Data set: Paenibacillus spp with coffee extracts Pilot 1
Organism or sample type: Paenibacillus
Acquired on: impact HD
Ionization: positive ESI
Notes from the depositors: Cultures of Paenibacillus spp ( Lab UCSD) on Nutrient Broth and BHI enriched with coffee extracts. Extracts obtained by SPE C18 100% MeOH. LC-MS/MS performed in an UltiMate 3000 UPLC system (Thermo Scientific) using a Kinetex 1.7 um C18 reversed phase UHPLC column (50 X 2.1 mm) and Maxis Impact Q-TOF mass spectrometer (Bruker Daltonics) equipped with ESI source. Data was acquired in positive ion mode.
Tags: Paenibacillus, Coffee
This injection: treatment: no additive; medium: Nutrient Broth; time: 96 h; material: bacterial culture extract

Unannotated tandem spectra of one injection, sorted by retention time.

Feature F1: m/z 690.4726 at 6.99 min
strong (>30%): 690.4724
weak (<5%): 157.0941 688.4558

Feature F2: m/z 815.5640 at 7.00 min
strong (>30%): 815.5637
weak (<5%): 175.1067 690.4731 690.9733 785.5333 786.0335 786.5418 787.0429 787.5464 813.0502

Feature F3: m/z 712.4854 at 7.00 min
strong (>30%): 712.4853
weak (<5%): 157.0940 682.7842 683.1174 683.4531 701.4661 709.4886 709.7348 709.9855 710.2364

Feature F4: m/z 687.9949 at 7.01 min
strong (>30%): 157.0940 669.4513 669.9518 684.4713 684.9747 685.4413 686.4433
medium (5-30%): 429.2746 663.4409 685.9785

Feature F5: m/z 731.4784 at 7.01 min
strong (>30%): 690.4719 690.9745 691.4753
medium (5-30%): 691.9768
weak (<5%): 692.4787 701.4622 701.9620 728.4512 728.4980 728.9969

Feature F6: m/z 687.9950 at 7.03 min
strong (>30%): 157.0941 669.4500 669.9512 684.4720 684.9743 685.4387 686.4428
medium (5-30%): 99.0435 215.1431 685.9777

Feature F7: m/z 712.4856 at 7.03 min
strong (>30%): 712.4847
weak (<5%): 157.0936 682.7870 683.1218 683.4590 701.4620 701.9674 709.7377 709.9844 710.2357

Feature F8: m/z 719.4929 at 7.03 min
strong (>30%): 690.4724 719.4935
medium (5-30%): 690.9740 691.4743 716.8112 717.1466 717.4798
weak (<5%): 691.9766 697.8002 717.8123

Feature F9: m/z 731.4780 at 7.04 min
strong (>30%): 690.4724 690.9736 691.4758
medium (5-30%): 691.9764 731.4875
weak (<5%): 692.4764 701.4645 701.9655 728.4966 728.9973

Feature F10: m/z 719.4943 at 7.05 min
strong (>30%): 719.4941
medium (5-30%): 690.4722 690.9742 691.4758 716.8127 717.1472
weak (<5%): 157.0939 691.9776 717.4808 717.8158

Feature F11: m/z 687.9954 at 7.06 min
strong (>30%): 157.0946 669.4501 669.9520 684.4706 684.9754 685.4402 686.4427
medium (5-30%): 99.0433 215.1430 670.4476

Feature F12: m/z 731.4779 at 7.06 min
strong (>30%): 690.4729 690.9739 691.4756
medium (5-30%): 691.9781 731.4869
weak (<5%): 692.4781 701.4604 701.9645 702.4707 728.4954

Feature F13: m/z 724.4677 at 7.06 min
strong (>30%): 690.4726 690.9742 691.4758 720.9992
medium (5-30%): 685.4395 691.9771 720.4973 721.4999 722.1440 722.4790

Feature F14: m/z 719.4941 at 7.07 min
strong (>30%): 719.4942
medium (5-30%): 690.4727 690.9744 717.1464
weak (<5%): 157.0941 691.4758 691.9806 716.8118 717.4810 717.8143

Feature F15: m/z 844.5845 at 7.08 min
strong (>30%): 815.5633 844.5854
medium (5-30%): 814.5508 816.0658 816.5684
weak (<5%): 690.4694 719.4941 763.5182 815.0596 817.0686

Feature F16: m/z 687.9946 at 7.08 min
strong (>30%): 157.0944 669.4504 669.9535 684.4721 684.9721 685.4385 686.4423
medium (5-30%): 215.1432 663.4437 668.4506

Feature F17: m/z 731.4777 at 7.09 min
strong (>30%): 690.4728 690.9734 691.4759
medium (5-30%): 691.9760 731.4870
weak (<5%): 692.4763 702.4689 707.4665 728.4947 728.9967

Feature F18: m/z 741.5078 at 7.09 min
strong (>30%): 741.5070
medium (5-30%): 716.8123 717.1465
weak (<5%): 157.0935 717.4813 717.8187 739.0109 739.4947 739.7484 739.9983

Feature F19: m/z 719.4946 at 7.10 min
strong (>30%): 719.4942
weak (<5%): 157.0941 690.4725 690.9744 691.4745 716.8121 717.1459 717.4811 717.8148

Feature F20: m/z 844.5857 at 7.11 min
strong (>30%): 844.5854
medium (5-30%): 815.5636 816.0657 816.5679
weak (<5%): 719.4915 785.1964 799.8689 814.5523 815.0560 817.0679

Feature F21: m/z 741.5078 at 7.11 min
strong (>30%): 741.5065
weak (<5%): 682.7859 716.8118 717.1481 717.4791 717.8143 738.5012 738.7589 739.4973 739.9996

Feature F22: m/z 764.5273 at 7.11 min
strong (>30%): 719.9968 764.5262
medium (5-30%): 690.4727 690.9733 691.4775 717.1470 719.4919 720.4972 720.9978 735.5023

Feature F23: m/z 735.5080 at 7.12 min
strong (>30%): 735.5073
medium (5-30%): 690.4740 690.9748 691.4772 731.8207 732.1539 732.4872
weak (<5%): 691.9775 717.1454 717.4770

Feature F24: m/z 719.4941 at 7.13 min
strong (>30%): 719.4940
weak (<5%): 157.0946 690.4716 716.8113 717.1455 717.4799 717.8141

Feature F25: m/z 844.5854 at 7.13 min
strong (>30%): 844.5847
medium (5-30%): 815.5637 816.0657
weak (<5%): 719.4947 719.9959 785.1936 785.5261 799.8686 814.5551 816.5668

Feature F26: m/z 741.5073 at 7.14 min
strong (>30%): 741.5067
weak (<5%): 716.8120 717.1453 717.4797 717.8165 738.4590 738.7632 739.4936 739.7449 739.9974

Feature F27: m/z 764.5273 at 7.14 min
strong (>30%): 719.9956 720.4966 764.5268
medium (5-30%): 719.4941 720.9976
weak (<5%): 702.4727 717.1469 721.5002 735.5076 762.4719

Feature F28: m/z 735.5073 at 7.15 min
strong (>30%): 735.5067
medium (5-30%): 690.9736 731.8204 732.1547 732.4884
weak (<5%): 691.4744 716.8149 717.1465 732.7820 733.4581

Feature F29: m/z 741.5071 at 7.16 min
strong (>30%): 741.5070
weak (<5%): 157.0936 716.8136 717.1450 717.4813 717.8120 738.7569 739.4976 739.7474 739.9933

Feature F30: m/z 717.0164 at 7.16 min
strong (>30%): 157.0944 713.4941 713.9949 714.4940
medium (5-30%): 99.0436 177.0931 215.1427 698.4714 698.9730 714.9944

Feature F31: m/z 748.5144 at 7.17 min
strong (>30%): 719.4939 719.9950 748.5156
medium (5-30%): 720.4971
weak (<5%): 720.9979 744.8463 745.1796 745.5128 746.1674 746.4979

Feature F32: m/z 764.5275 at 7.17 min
strong (>30%): 719.9952 720.4962 764.5272
medium (5-30%): 719.4941 720.9984 721.4998
weak (<5%): 702.1388 717.1445 730.9876 736.4975

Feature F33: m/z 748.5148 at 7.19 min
strong (>30%): 719.4934 748.5148
medium (5-30%): 719.9951 720.4952
weak (<5%): 157.0935 720.9980 745.1782 745.5107 746.1641 746.4956

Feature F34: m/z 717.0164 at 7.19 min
strong (>30%): 157.0941 698.4713 713.4909 713.9957 714.4951
medium (5-30%): 99.0436 177.0928 206.1161 215.1425 698.9737

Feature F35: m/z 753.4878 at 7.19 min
strong (>30%): 719.4933 719.9946 720.4962 750.0190
medium (5-30%): 720.9973 749.5184 750.5189 750.8361 751.1701 751.5037

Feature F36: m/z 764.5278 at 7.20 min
strong (>30%): 719.9951 720.4960 764.5272
medium (5-30%): 719.4938 720.9984 721.4994
weak (<5%): 702.4743 736.1573 736.4935 761.5064

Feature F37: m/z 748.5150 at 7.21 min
strong (>30%): 748.5152
medium (5-30%): 719.4933 719.9952
weak (<5%): 157.0941 720.4960 720.9988 745.1797 745.5089 746.1650 746.4997

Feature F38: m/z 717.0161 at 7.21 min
strong (>30%): 157.0942 698.4717 698.9692 713.4915 713.9967 714.4946
medium (5-30%): 99.0441 177.0928 687.7933 714.9849

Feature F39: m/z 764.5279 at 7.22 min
strong (>30%): 719.9955 720.4956 764.5273
medium (5-30%): 719.4934 720.9985
weak (<5%): 702.4696 721.4964 736.1607 736.4949 736.8307

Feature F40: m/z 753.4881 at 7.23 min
strong (>30%): 719.4938 719.9947 720.4966 749.5187 750.0201 750.5204 751.1702
medium (5-30%): 720.9982 750.8360 751.5029

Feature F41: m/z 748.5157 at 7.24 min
strong (>30%): 748.5156
medium (5-30%): 719.4941
weak (<5%): 157.0942 719.9951 720.4982 745.1803 745.5098 746.1635 746.5020

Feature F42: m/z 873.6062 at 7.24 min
strong (>30%): 844.5849 873.6064
medium (5-30%): 845.0876 845.5892
weak (<5%): 748.5164 818.8840 819.2164 843.5792 844.0764 846.0904

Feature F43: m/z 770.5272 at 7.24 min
strong (>30%): 770.5270
weak (<5%): 685.4346 712.4731 721.4744 721.8193 741.5042 750.8337 751.1703 751.4991 767.4762

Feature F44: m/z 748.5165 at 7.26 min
strong (>30%): 748.5160
weak (<5%): 157.0946 719.4944 719.9952 746.5046

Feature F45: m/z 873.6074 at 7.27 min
strong (>30%): 873.6070
medium (5-30%): 844.5860 845.0873 845.5883
weak (<5%): 748.5154 749.0187 818.8806 819.2188 843.5787 846.0919

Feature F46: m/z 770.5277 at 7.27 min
strong (>30%): 770.5275
weak (<5%): 157.0938 685.4406 712.1459 721.4846 721.8210 750.8394 751.1701 767.1450 767.4756

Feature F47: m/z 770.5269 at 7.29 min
strong (>30%): 770.5264
weak (<5%): 157.0935 685.4331 721.4864 721.8193 722.1502 722.4890 750.8369 767.4781 767.8137

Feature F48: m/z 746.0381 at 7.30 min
strong (>30%): 157.0940 721.4830 721.8188 742.5142 743.0172 743.5172
medium (5-30%): 99.0434 215.1423 722.1536 744.0163

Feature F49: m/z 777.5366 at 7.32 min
strong (>30%): 748.5157 777.5369
medium (5-30%): 749.0172 749.5204
weak (<5%): 721.8218 755.5071 755.8423 775.1901 775.5176 775.8522

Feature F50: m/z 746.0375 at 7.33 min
strong (>30%): 157.0940 721.4845 721.8175 742.5144 743.0172 743.5163
medium (5-30%): 215.1432 722.1526 727.4921 744.0129

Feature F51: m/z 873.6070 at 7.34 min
strong (>30%): 873.6069
weak (<5%): 748.5132 749.0154 749.5233 818.8824 819.2177 819.5521 844.5843 845.0859 853.2415

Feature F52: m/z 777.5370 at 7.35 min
strong (>30%): 777.5369
medium (5-30%): 748.5153 749.0168 749.5181
weak (<5%): 755.5074 755.8432 774.8531 775.1904 775.5198 775.8518

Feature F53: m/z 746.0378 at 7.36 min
strong (>30%): 157.0936 721.4841 721.8206 722.1543 742.5145 743.0186 743.5151 744.0097
medium (5-30%): 215.1420 727.4930

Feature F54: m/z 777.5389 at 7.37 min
strong (>30%): 777.5382
medium (5-30%): 748.5168 749.0178
weak (<5%): 749.5189 755.5093 755.8439 774.8564 775.1907 775.5233 775.8540

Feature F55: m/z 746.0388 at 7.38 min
strong (>30%): 157.0946 721.4844 721.8195 722.1582 742.5120 743.0179 743.5156 744.0020 744.2407 744.4930

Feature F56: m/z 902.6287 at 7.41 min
strong (>30%): 873.6082 902.6293
medium (5-30%): 874.1104 874.6127
weak (<5%): 777.5380 778.0410 838.5672 838.9056 872.5995 875.1124

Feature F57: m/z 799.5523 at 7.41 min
strong (>30%): 799.5524
weak (<5%): 740.8312 741.1686 741.5003 755.5120 755.8446 770.5232 774.8576 775.1939 775.5265

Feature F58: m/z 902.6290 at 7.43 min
strong (>30%): 902.6279
medium (5-30%): 873.6075 874.1097 874.6097
weak (<5%): 777.5376 778.0381 838.5659 838.9023 872.5941 875.1121

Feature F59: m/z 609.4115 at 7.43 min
strong (>30%): 609.4102
medium (5-30%): 590.0613
weak (<5%): 175.1057 589.3957 590.3996 590.7297 591.0653

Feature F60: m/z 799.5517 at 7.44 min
strong (>30%): 799.5506
medium (5-30%): 740.8336 741.1686 774.8560
weak (<5%): 741.5015 755.5092 755.8442 770.5192 775.1899 775.5265

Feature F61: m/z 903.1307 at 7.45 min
strong (>30%): 903.1301
medium (5-30%): 873.6063 874.1096 874.6109 901.6190
weak (<5%): 777.5376 778.0393 838.5663 872.5931 875.1130

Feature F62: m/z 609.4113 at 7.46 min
strong (>30%): 609.4104
weak (<5%): 590.0621 590.3989 590.7331 591.0668

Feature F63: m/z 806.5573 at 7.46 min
strong (>30%): 777.5364 778.0389 804.5417 806.5582
medium (5-30%): 778.5403 783.5417 783.8730 803.2221 804.2066 804.8764

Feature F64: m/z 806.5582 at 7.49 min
strong (>30%): 777.5375 806.5589
medium (5-30%): 778.0386 778.5387 804.2086 804.5418 804.8759
weak (<5%): 783.5393 783.8743 803.2221

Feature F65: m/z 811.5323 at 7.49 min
strong (>30%): 777.5377 778.0396 778.5403 808.0638
medium (5-30%): 779.0413 807.5602 808.5638 808.8798 809.2135 809.5494

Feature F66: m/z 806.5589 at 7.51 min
strong (>30%): 806.5588
medium (5-30%): 777.5375 778.0393 804.2094 804.5425
weak (<5%): 778.5397 783.5422 783.8759 803.2222 804.8768

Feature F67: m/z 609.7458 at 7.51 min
strong (>30%): 609.4110 609.7452 610.0798
medium (5-30%): 608.7390 609.0728
weak (<5%): 609.1453

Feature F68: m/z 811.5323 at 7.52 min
strong (>30%): 777.5378 778.0387 778.5403 807.5631 808.0634 809.2134
medium (5-30%): 779.0427 808.5635 808.8818 809.5478

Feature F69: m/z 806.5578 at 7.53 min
strong (>30%): 806.5584
medium (5-30%): 777.5363 778.0380
weak (<5%): 778.5411 783.8756 803.2211 803.5565 804.2089 804.5425 804.8754

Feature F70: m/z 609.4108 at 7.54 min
strong (>30%): 609.4103
weak (<5%): 117.0568

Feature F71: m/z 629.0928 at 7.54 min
strong (>30%): 629.0925
medium (5-30%): 609.4106 609.7451 610.0802 610.4136
weak (<5%): 117.0566 608.7361 609.0716 610.7527 627.4181

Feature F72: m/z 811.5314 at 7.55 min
strong (>30%): 777.5367 778.0378 807.5614 808.0625 808.5631 808.8782 809.2128 809.5488
medium (5-30%): 778.5397 809.8790

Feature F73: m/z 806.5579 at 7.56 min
strong (>30%): 806.5587
medium (5-30%): 777.5361
weak (<5%): 778.0400 783.5397 783.8765 802.8871 803.2227 803.5575 804.2115 804.5410

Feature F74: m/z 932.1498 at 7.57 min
strong (>30%): 902.6281 903.1297 932.1501
medium (5-30%): 872.2548 872.5884 872.9224 903.6301 904.1347 930.6385
weak (<5%): 906.6117

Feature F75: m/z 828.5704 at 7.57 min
strong (>30%): 828.5709
medium (5-30%): 774.8546 775.1915 775.5277 808.8792 809.2136 809.5494 824.5596 824.8893
weak (<5%): 825.2187

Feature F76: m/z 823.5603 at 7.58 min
strong (>30%): 823.5621
medium (5-30%): 760.5175 764.1928 764.5277 764.8625 765.1951 774.8557 775.1909 775.5248 794.5371

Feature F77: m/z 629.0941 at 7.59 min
strong (>30%): 629.0936
medium (5-30%): 609.4117 609.7480 610.0801
weak (<5%): 117.0559 175.1065 608.7382 610.4161 610.7443 627.4179

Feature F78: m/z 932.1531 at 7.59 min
strong (>30%): 902.6282 903.1308 932.1523
medium (5-30%): 872.5905 872.9250 903.6332 930.6412
weak (<5%): 872.2602 904.1361 906.6117

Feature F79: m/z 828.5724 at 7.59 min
strong (>30%): 828.5717
medium (5-30%): 774.8545 775.1910 775.5236 802.8898 808.8789 809.2134 809.5515 824.5583 824.8921

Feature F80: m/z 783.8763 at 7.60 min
strong (>30%): 783.8756
medium (5-30%): 726.4944 760.1830 760.5142 760.8479 764.1913 764.5271 780.1902 780.5256 780.8569

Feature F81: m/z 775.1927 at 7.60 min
strong (>30%): 775.1912
medium (5-30%): 751.1700 773.5223
weak (<5%): 726.1571 726.4957 750.8366 751.5073 758.7520 771.5329 772.0350

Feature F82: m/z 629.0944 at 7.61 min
strong (>30%): 629.0938
medium (5-30%): 609.4113 609.7458
weak (<5%): 117.0581 447.2879 610.0820 610.4171 627.4110

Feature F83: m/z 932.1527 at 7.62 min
strong (>30%): 932.1522
medium (5-30%): 902.6296 903.1312 903.6326 930.6411
weak (<5%): 806.5616 807.0585 872.5894 872.9230 906.6130

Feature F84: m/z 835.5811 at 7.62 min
strong (>30%): 806.5591 807.0612 835.5809
medium (5-30%): 774.8538 775.1906 783.8758 807.5627 809.2131 809.5482 809.8821

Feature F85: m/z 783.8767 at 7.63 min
strong (>30%): 783.8768
medium (5-30%): 726.4923 760.1824 760.5157 760.8516 764.1934 764.5273 780.1934 780.5253 780.8590

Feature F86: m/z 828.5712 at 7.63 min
strong (>30%): 828.5718
medium (5-30%): 774.8584 775.1918 775.5302 803.5594 808.8796 809.2156 809.5490 824.5623 824.8912

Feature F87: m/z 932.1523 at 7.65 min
strong (>30%): 932.1514
medium (5-30%): 902.6274 903.1298 930.6423
weak (<5%): 806.5621 807.0595 877.2620 903.6328 906.6136 906.9457

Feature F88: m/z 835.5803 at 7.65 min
strong (>30%): 806.5593 835.5804
medium (5-30%): 807.0598 807.5612 809.2134 809.5488
weak (<5%): 783.5428 783.8731 808.8830 809.8839

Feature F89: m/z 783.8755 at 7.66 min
strong (>30%): 783.8745
medium (5-30%): 760.1826 760.5136 760.8496 780.1954 780.5269 780.8584
weak (<5%): 726.4937 761.1825 764.5297

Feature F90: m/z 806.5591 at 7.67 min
strong (>30%): 806.5586
weak (<5%): 157.0936 783.5426 783.8767 784.2111 802.8859 803.2211 803.5560 803.8880 804.5535

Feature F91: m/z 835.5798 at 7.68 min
strong (>30%): 835.5801
medium (5-30%): 806.5594 807.0601 807.5638 809.2139 809.5502
weak (<5%): 783.5417 783.8756 808.8778 809.8801

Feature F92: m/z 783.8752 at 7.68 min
strong (>30%): 783.8749
medium (5-30%): 760.1816 760.5134 760.8492 780.1938 780.5281 780.8564
weak (<5%): 726.1588 726.4912 761.1882

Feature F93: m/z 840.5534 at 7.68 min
strong (>30%): 806.5596 807.0615 807.5627 836.5842 837.0848
medium (5-30%): 783.5426 783.8748 784.2084 808.0643 837.5866

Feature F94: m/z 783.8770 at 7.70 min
strong (>30%): 783.8757
medium (5-30%): 760.1815 760.5148 760.8488 780.1973 780.5297
weak (<5%): 726.4954 761.1857 779.8643 780.8643

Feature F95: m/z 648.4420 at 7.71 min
strong (>30%): 628.7599 629.0923 648.4419
medium (5-30%): 629.4284 629.7635
weak (<5%): 117.0572 628.0873 628.4212 630.0977 646.7644

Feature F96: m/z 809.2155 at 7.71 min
strong (>30%): 806.5595 807.0613 807.5627
medium (5-30%): 809.2144
weak (<5%): 783.5411 783.8760 784.2095 784.5441

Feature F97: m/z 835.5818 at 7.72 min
strong (>30%): 835.5817
medium (5-30%): 806.5595
weak (<5%): 783.5427 783.8755 784.2101 807.0612 808.8795 809.2147 809.5504 809.8848

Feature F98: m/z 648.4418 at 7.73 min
strong (>30%): 648.4413
medium (5-30%): 628.7593 629.0935 629.4274 629.7621
weak (<5%): 184.8639 628.0864 628.4213 630.0942 645.1140

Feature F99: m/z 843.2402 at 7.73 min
strong (>30%): 806.5593 807.0614 807.5632 843.2391
medium (5-30%): 783.5415 783.8751 784.2097 794.5375 794.8723 808.0676

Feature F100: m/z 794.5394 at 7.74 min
strong (>30%): 794.5394
medium (5-30%): 790.7825 791.0349 791.2858
weak (<5%): 745.8375 748.2502 764.8577 774.8570 791.5374 792.8740

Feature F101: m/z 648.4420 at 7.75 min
strong (>30%): 648.4412
medium (5-30%): 628.7586 629.0933 629.4283 629.7631
weak (<5%): 467.3051 628.0880 628.4201 630.0947 646.7600

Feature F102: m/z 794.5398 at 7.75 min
strong (>30%): 794.5396
medium (5-30%): 790.7861 791.2812 792.8707
weak (<5%): 629.0958 745.5039 745.8394 770.5233 791.0271 791.5269

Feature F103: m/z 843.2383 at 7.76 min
strong (>30%): 783.8742 806.5568 843.2366
medium (5-30%): 783.5403 784.2100 784.5462 794.2046 794.5381 807.0598 807.5653

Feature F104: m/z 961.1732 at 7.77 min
strong (>30%): 931.6505 932.1528 961.1730
medium (5-30%): 932.6522 933.1567 958.0020 959.6605
weak (<5%): 836.0798 957.6735 958.3329

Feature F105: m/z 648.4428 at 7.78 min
strong (>30%): 648.4432
medium (5-30%): 628.7606 629.0953 629.4290
weak (<5%): 608.4228 628.0923 628.4276 629.7664 630.0996 646.7705

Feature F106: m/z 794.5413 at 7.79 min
strong (>30%): 794.5411
medium (5-30%): 770.5216 791.0332 792.8740
weak (<5%): 745.5047 748.0005 770.1877 770.8585 790.7820 791.2861

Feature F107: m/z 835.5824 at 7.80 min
strong (>30%): 835.5820
weak (<5%): 157.0937 779.5300 779.8619 783.5421 783.8776 784.2119 813.8856 814.2232 832.9059

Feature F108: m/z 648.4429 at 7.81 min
strong (>30%): 648.4420
medium (5-30%): 628.7601 629.0940 629.4299
weak (<5%): 175.1063 447.2889 608.4207 629.7650 630.0990 646.7596

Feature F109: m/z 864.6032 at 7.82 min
strong (>30%): 835.5830 862.5860 864.6036
medium (5-30%): 836.0836 836.5858 842.9046 843.2411 843.5757 862.2516 862.9213

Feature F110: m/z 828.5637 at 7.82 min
strong (>30%): 828.5645
medium (5-30%): 157.0954 779.5331 783.5424 783.8765 784.2132 802.8901 803.2249 803.5579 803.8937

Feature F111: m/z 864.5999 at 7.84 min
strong (>30%): 835.5791 862.5851 864.6008
medium (5-30%): 803.2214 836.0787 836.5844 843.2371 862.2493 862.9175
weak (<5%): 842.9034

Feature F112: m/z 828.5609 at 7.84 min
strong (>30%): 828.5613
medium (5-30%): 157.0926 779.5264 779.8588 783.5366 783.8723 802.8865 803.2202 803.5560 803.8908

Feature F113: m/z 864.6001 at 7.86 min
strong (>30%): 862.5833 864.5994
medium (5-30%): 835.5784 836.0806 836.5800 862.2488 862.9185
weak (<5%): 783.8743 803.2195 843.2382

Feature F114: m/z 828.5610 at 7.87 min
strong (>30%): 828.5603
medium (5-30%): 779.5215 779.8599 783.5421 783.8754 784.2098 802.8875 803.2208 803.5562 803.8918

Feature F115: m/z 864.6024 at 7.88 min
strong (>30%): 862.5850 864.6010
medium (5-30%): 835.5789 836.0827 862.2494 862.9185
weak (<5%): 803.2224 803.5563 813.8873 836.5861

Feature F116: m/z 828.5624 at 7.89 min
strong (>30%): 828.5608
medium (5-30%): 779.5263 779.8621 783.5419 783.8749 784.2130 802.8858 803.2247 803.5602 803.8939

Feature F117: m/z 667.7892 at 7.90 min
strong (>30%): 648.1072 648.4417 667.7883
medium (5-30%): 647.7693 648.7751 649.1074
weak (<5%): 519.2563 647.4345 649.4454 664.1823

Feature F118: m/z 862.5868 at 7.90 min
strong (>30%): 862.5854
medium (5-30%): 783.8743 802.8854 803.2217 803.5557 813.5557 813.8849 814.2198 858.5928 859.1017
